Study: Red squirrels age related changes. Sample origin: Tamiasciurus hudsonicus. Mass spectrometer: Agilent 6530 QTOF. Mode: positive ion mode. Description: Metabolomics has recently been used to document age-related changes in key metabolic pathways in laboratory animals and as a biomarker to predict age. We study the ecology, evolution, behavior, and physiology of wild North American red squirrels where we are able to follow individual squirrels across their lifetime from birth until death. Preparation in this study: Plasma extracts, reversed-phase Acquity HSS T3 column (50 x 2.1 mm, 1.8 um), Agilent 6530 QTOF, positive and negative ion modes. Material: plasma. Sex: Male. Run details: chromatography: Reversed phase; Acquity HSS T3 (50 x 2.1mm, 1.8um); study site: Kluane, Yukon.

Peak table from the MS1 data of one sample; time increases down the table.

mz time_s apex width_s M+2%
387.215 1101 4.4e3 6 -
281.174 1101 4.1e3 16 -
207.137 1102 3.6e3 5 -
418.262 1102 3.1e3 5 -
329.212 1103 8.4e3 8 18
497.348 1103 4.0e3 4 -
519.330 1103 3.7e3 5 -
582.340 1103 3.9e3 6 -
401.231 1104 1.6e4 6 -
347.220 1104 3.8e3 8 -
309.206 1104 3.7e3 10 -
381.226 1105 1.0e4 8 -
299.200 1105 3.1e3 6 -
183.139 1106 5.6e3 5 -
215.143 1107 4.1e3 6 -
373.197 1107 3.4e3 4 -
391.248 1108 3.3e3 4 -
251.166 1108 4.0e3 5 -
333.208 1109 3.5e3 5 -
572.287 1110 7.6e3 4 -
400.269 1110 3.0e3 3 -
570.219 1110 1.0e4 9 -
733.137 1110 4.1e3 5 100
556.258 1110 3.0e3 10 -
569.213 1111 7.0e3 9 -
153.128 1111 4.0e3 6 -
349.227 1111 3.4e3 2 -
517.302 1111 4.6e3 8 -
401.228 1111 4.0e3 4 -
273.114 1111 3.8e3 5 -
363.216 1111 3.1e3 17 -
321.207 1112 3.1e3 6 -
462.268 1112 2.0e4 8 11
533.326 1112 1.2e4 8 -
560.264 1112 1.1e4 9 -
237.150 1112 8.5e3 5 -
339.218 1112 8.1e3 5 -
469.189 1112 4.2e3 3 -
400.272 1112 3.2e3 7 -
516.299 1113 1.3e4 8 -
277.144 1113 9.5e3 5 -
340.216 1113 3.8e3 7 -
254.085 1113 4.6e3 5 -
372.231 1113 4.1e3 6 -
371.221 1114 1.2e4 5 -
227.165 1114 5.7e3 5 -
582.341 1114 5.0e3 5 -
331.227 1114 1.2e4 6 -
285.103 1114 6.3e3 5 -
249.152 1114 4.5e3 5 -
137.060 1115 2.0e4 5 5
454.245 1115 1.5e4 5 -
404.301 1115 1.3e4 6 -
460.264 1115 8.7e3 4 -
261.185 1115 5.2e3 5 -
313.094 1115 5.1e3 5 -
375.216 1115 4.3e3 9 -
295.121 1115 4.2e3 6 -
427.214 1115 3.4e3 5 -
302.215 1116 1.5e4 5 9
851.397 1116 1.1e4 4 20
227.084 1116 4.9e3 5 -
716.418 1116 4.1e3 4 22
419.218 1116 3.5e3 5 -
446.255 1116 5.9e3 5 -
453.171 1116 4.0e3 5 -
119.086 1116 3.5e3 6 -
357.209 1116 3.3e3 10 -
572.287 1117 5.0e3 6 -
294.636 1117 4.5e3 5 -
327.198 1117 3.7e3 7 -
365.231 1117 1.0e4 9 -
387.216 1117 7.1e3 6 -
389.230 1118 4.9e3 12 -
373.201 1118 1.1e4 4 -
313.219 1118 5.5e3 6 -
349.233 1118 4.2e3 11 -
281.172 1118 3.9e3 6 -
281.176 1120 4.0e3 7 -
239.163 1121 5.1e3 6 -
199.168 1121 5.3e3 4 -
407.242 1122 1.4e4 17 -
181.158 1122 3.9e3 4 -
405.226 1124 3.7e3 24 -
211.168 1126 3.3e3 12 -
140.994 1126 3.3e3 8 -
309.239 1126 5.9e3 4 -
697.304 1126 4.0e3 8 14
192.110 1126 3.9e3 12 -
357.190 1126 3.1e3 4 -
237.153 1127 1.0e4 5 -
362.289 1127 4.5e3 11 -
277.179 1127 5.9e3 4 -
143.991 1128 3.4e3 6 -
155.138 1128 4.0e3 10 -
342.265 1129 8.9e3 5 -
293.211 1129 8.0e3 10 -
291.159 1130 8.8e3 3 -
351.215 1130 1.6e4 12 -
251.164 1130 8.3e3 24 -
113.964 1131 4.0e3 378 -
223.168 1131 3.3e3 10 -
576.330 1131 4.3e3 7 -
477.299 1132 8.8e3 5 -
309.235 1132 3.7e3 6 -
389.231 1133 1.5e4 7 -
333.205 1133 1.3e4 8 -
311.222 1133 9.1e3 9 -
227.166 1133 5.6e3 6 -
349.234 1133 5.6e3 8 -
331.224 1133 3.3e3 4 -
253.178 1134 4.4e3 7 -
198.185 1135 8.4e3 5 -
220.168 1135 4.4e3 5 -
243.136 1136 6.0e3 5 -
295.227 1136 9.8e3 6 -
330.264 1137 5.9e3 4 -
355.245 1139 3.1e3 5 -
265.169 1141 4.1e3 7 -
135.117 1141 1.6e4 5 -
244.227 1141 6.3e3 5 -
309.237 1141 6.3e3 4 -
144.587 1141 3.9e3 5 -
121.098 1141 3.7e3 6 -
109.101 1141 3.2e3 5 -
151.148 1141 3.2e3 5 -
223.206 1142 1.8e4 4 -
153.128 1142 1.2e4 5 -
311.160 1142 5.4e3 5 -
95.086 1142 3.9e3 4 -
477.299 1142 8.9e3 4 -
330.264 1144 6.5e3 5 -
519.330 1145 1.0e4 5 9
319.194 1145 5.2e3 3 -
329.224 1145 3.7e3 6 -
461.326 1145 3.5e3 5 -
479.336 1145 9.9e3 5 -
237.151 1146 3.9e3 6 -
291.163 1146 3.5e3 3 -
361.201 1146 3.4e3 9 -
265.175 1147 5.7e3 4 -
140.993 1147 3.1e3 25 -
395.209 1147 3.4e3 5 -
365.232 1148 9.4e3 6 -
167.143 1148 6.6e3 5 -
387.288 1148 6.1e3 2 -
445.291 1148 3.5e3 5 -
227.166 1149 5.6e3 7 -
331.220 1149 4.7e3 4 -
249.165 1149 3.4e3 3 -
349.236 1149 4.9e3 7 -
333.209 1149 4.1e3 15 -
158.998 1150 1.2e4 443 -
370.295 1150 1.2e4 5 -
265.171 1150 3.9e3 2 -
394.294 1151 4.0e3 6 -
276.196 1151 1.6e4 5 6
298.179 1151 6.0e3 5 -
143.995 1151 3.5e3 6 -
413.267 1154 1.3e4 5 -
391.282 1154 9.7e3 5 -
265.167 1155 4.7e3 4 -
167.143 1156 1.1e4 5 -
209.190 1157 2.0e4 5 -
135.117 1157 1.4e4 5 -
153.128 1157 1.2e4 5 -
244.228 1157 6.3e3 5 -
353.232 1157 6.2e3 6 -
95.086 1157 3.1e3 5 -
223.206 1157 1.5e4 5 -
311.158 1157 5.4e3 5 -
576.330 1157 4.8e3 6 -
144.586 1157 3.7e3 5 -
121.099 1157 3.7e3 7 -
351.249 1158 4.2e3 5 -
295.223 1158 4.0e3 7 -
395.211 1158 3.0e3 4 -
534.317 1159 7.2e3 7 -
435.236 1159 3.3e3 5 -
143.992 1159 3.6e3 7 -
413.197 1159 3.2e3 4 -
265.155 1160 5.1e3 4 -
331.220 1160 4.0e3 5 -
233.189 1161 5.0e3 5 -
281.175 1162 6.1e3 4 -
299.166 1162 1.2e4 4 -
294.206 1163 3.6e3 5 -
504.255 1164 4.8e3 5 -
391.246 1164 5.5e3 8 -
361.201 1165 6.1e3 7 -
325.233 1165 4.3e3 6 -
337.233 1165 3.5e3 17 -
239.094 1165 2.1e4 6 -
421.228 1165 9.0e3 4 16
331.208 1165 8.2e3 4 -
492.145 1165 5.7e3 6 -
477.186 1165 4.9e3 4 -
265.166 1165 4.6e3 3 -
373.204 1165 4.2e3 4 -
263.201 1166 2.1e4 5 -
440.249 1166 1.3e4 5 -
523.186 1166 1.1e4 6 -
403.212 1166 1.0e4 6 -
493.153 1166 1.0e4 5 -
313.093 1166 9.0e3 5 -
349.236 1166 8.2e3 6 -
400.306 1166 7.7e3 5 -
899.439 1166 7.5e3 4 22
458.217 1166 6.4e3 5 -
578.345 1166 3.8e3 17 21
458.708 1166 3.7e3 4 -
389.230 1166 1.8e4 10 -
483.200 1166 5.3e3 6 -
365.232 1167 7.6e3 7 -
387.216 1168 1.2e4 5 -
299.200 1168 6.1e3 5 -
258.243 1169 1.7e4 5 -
347.220 1169 7.5e3 10 -
267.159 1170 1.1e4 5 -
271.135 1170 5.0e3 3 -
140.993 1170 3.6e3 23 -
293.209 1170 3.2e3 5 -
409.257 1171 1.3e4 6 -
331.196 1171 5.8e3 4 -
285.151 1171 4.0e3 4 -
235.167 1172 3.7e3 6 -
143.995 1172 3.4e3 6 -
413.266 1173 7.9e3 5 -
168.983 1173 3.1e3 172 -
391.274 1173 6.2e3 3 -
363.216 1173 6.2e3 10 -
265.169 1174 6.1e3 8 -
372.310 1174 3.8e3 5 -
126.978 1174 9.4e3 567 -
128.987 1174 6.8e3 374 -
512.336 1175 9.5e3 5 -
295.225 1176 4.2e3 4 -
336.240 1176 3.4e3 2 -
338.266 1176 3.1e3 3 -
143.995 1176 3.8e3 4 -
458.348 1177 5.0e3 5 -
321.210 1177 3.2e3 6 -
351.219 1177 4.8e3 4 -
303.159 1178 8.9e3 5 -
293.211 1179 1.9e4 10 -
558.314 1179 3.6e3 4 -
287.155 1180 3.6e3 5 -
420.275 1180 3.4e3 5 -
556.301 1180 9.6e3 5 -
286.637 1180 7.0e3 5 -
439.265 1180 3.3e3 7 -
391.246 1181 8.0e3 6 -
265.164 1181 4.9e3 3 -
565.306 1181 6.9e3 5 -
606.336 1182 4.3e3 6 -
421.257 1182 3.9e3 12 -
576.332 1183 3.6e3 6 21
325.206 1183 3.1e3 5 -
396.308 1185 4.2e3 5 -
167.013 1185 6.6e3 321 -
492.273 1186 3.4e3 5 -
291.196 1186 2.0e4 5 -
277.184 1186 5.0e3 7 -
513.321 1186 3.5e3 5 -
479.339 1187 6.0e3 4 -
227.201 1187 4.2e3 5 -
399.203 1187 4.1e3 9 -
371.211 1187 3.5e3 5 -
295.224 1187 3.5e3 4 -
501.319 1187 3.2e3 4 -
267.194 1188 5.5e3 5 -
315.230 1188 4.1e3 5 -
435.216 1188 3.9e3 4 -
297.206 1188 1.0e4 4 -
309.207 1189 9.7e3 5 -
287.157 1189 4.7e3 4 -
143.961 1190 9.3e3 63 -
267.665 1190 5.8e3 5 -
387.215 1190 3.8e3 4 -
286.638 1190 1.1e4 7 -
556.302 1190 1.0e4 8 -
337.234 1191 7.3e3 4 -
221.151 1191 4.8e3 6 -
317.212 1191 1.1e4 5 18
235.170 1192 1.7e4 6 -
261.147 1192 7.2e3 5 -
557.306 1192 3.3e3 8 -
239.167 1192 3.6e3 6 -
578.346 1193 6.4e3 8 -
492.273 1194 4.5e3 8 -
485.257 1194 3.6e3 9 -
143.992 1195 4.1e3 5 -
366.235 1196 5.3e3 10 -
313.222 1196 5.6e3 6 -
142.965 1197 4.3e3 8 -
184.988 1197 8.5e3 316 -
265.181 1197 4.9e3 8 -
265.178 1198 5.1e3 3 -
395.242 1198 4.1e3 8 -
291.163 1198 1.2e4 3 -
251.168 1198 5.7e3 3 -
301.182 1199 5.4e3 5 -
296.225 1199 4.4e3 5 -
278.641 1199 4.1e3 4 -
518.325 1199 8.5e3 5 -
420.278 1199 6.5e3 5 -
407.241 1200 1.4e4 5 11
580.339 1200 3.8e3 4 -
465.345 1201 6.3e3 4 -
519.317 1201 5.0e3 5 -
421.258 1201 1.3e4 10 11
622.305 1201 6.8e3 5 -
612.292 1201 4.6e3 6 -
574.314 1201 4.3e3 5 -
961.698 1202 1.6e4 3 24
606.333 1202 1.2e4 6 14
445.332 1202 1.1e4 5 -
463.342 1202 9.6e3 5 -
552.330 1202 7.4e3 6 -
597.333 1202 4.2e3 6 -
299.120 1202 3.8e3 6 -
624.314 1202 3.6e3 5 48
252.130 1202 3.5e3 5 -
598.323 1202 3.5e3 7 -
691.446 1202 3.4e3 5 -
512.394 1202 3.3e3 5 -
743.504 1202 3.1e3 4 -
662.384 1202 3.1e3 4 -
351.221 1202 1.2e4 6 15
349.237 1202 5.0e3 12 -
526.412 1202 3.5e3 4 -
435.237 1202 3.2e3 9 -
331.195 1203 7.8e3 2 -
393.259 1203 4.0e3 18 -
476.280 1204 3.6e3 5 -
379.246 1204 6.7e3 9 29
347.221 1204 5.7e3 18 -
405.227 1204 5.1e3 15 -
330.264 1205 7.8e3 7 -
372.311 1206 6.5e3 5 -
556.302 1206 1.0e4 5 -
289.179 1206 4.5e3 6 -
249.185 1206 4.1e3 5 -
286.636 1207 7.5e3 5 -
267.193 1208 1.0e4 5 -
522.287 1208 4.1e3 9 -
406.174 1208 3.6e3 4 -
643.418 1208 2.1e4 3 12
349.177 1208 8.9e3 6 -
195.602 1208 4.3e3 5 -
363.219 1208 3.4e3 9 -
356.280 1208 3.4e3 5 -
408.171 1208 3.1e3 3 -
175.089 1209 1.3e4 4 -
261.147 1209 1.1e4 6 -
558.318 1209 7.3e3 5 -
239.166 1209 5.5e3 7 -
299.202 1209 3.8e3 8 -
396.162 1209 3.6e3 5 -
464.285 1209 8.5e3 10 12
518.325 1209 7.1e3 4 -
537.342 1209 4.0e3 4 -
395.241 1210 1.4e4 5 -
323.219 1210 3.3e3 6 -
432.333 1211 6.7e3 5 -
492.273 1211 4.0e3 5 -
185.007 1212 1.2e4 2 -
134.038 1212 3.1e3 5 -
111.044 1212 2.0e4 5 -
297.142 1212 1.4e4 5 -
344.131 1212 1.3e4 5 -
354.137 1212 1.2e4 5 -
561.338 1212 1.1e4 3 -
226.039 1212 1.1e4 5 -
71.086 1212 1.1e4 5 -
338.165 1212 9.0e3 4 -
278.166 1212 8.8e3 4 -
555.321 1212 7.7e3 4 -
57.071 1212 7.3e3 5 -
113.524 1212 4.7e3 5 -
571.293 1212 4.7e3 3 -
265.197 1212 4.3e3 6 -
407.248 1212 3.6e3 3 -
570.288 1212 3.6e3 4 -
345.157 1212 3.4e3 3 -
358.133 1212 3.1e3 5 -
101.060 1213 9.2e3 5 -
303.160 1213 7.4e3 5 -
366.234 1213 6.3e3 11 -
399.182 1213 3.7e3 3 -
221.152 1213 3.3e3 5 -
329.166 1213 3.2e3 3 -
249.185 1213 8.7e3 6 -
304.179 1213 5.7e3 5 -
613.369 1213 4.8e3 4 -
365.139 1213 4.7e3 5 -
607.352 1213 3.1e3 5 -
221.155 1213 3.1e3 7 -
349.173 1214 6.0e3 7 -
301.145 1214 4.5e3 5 -
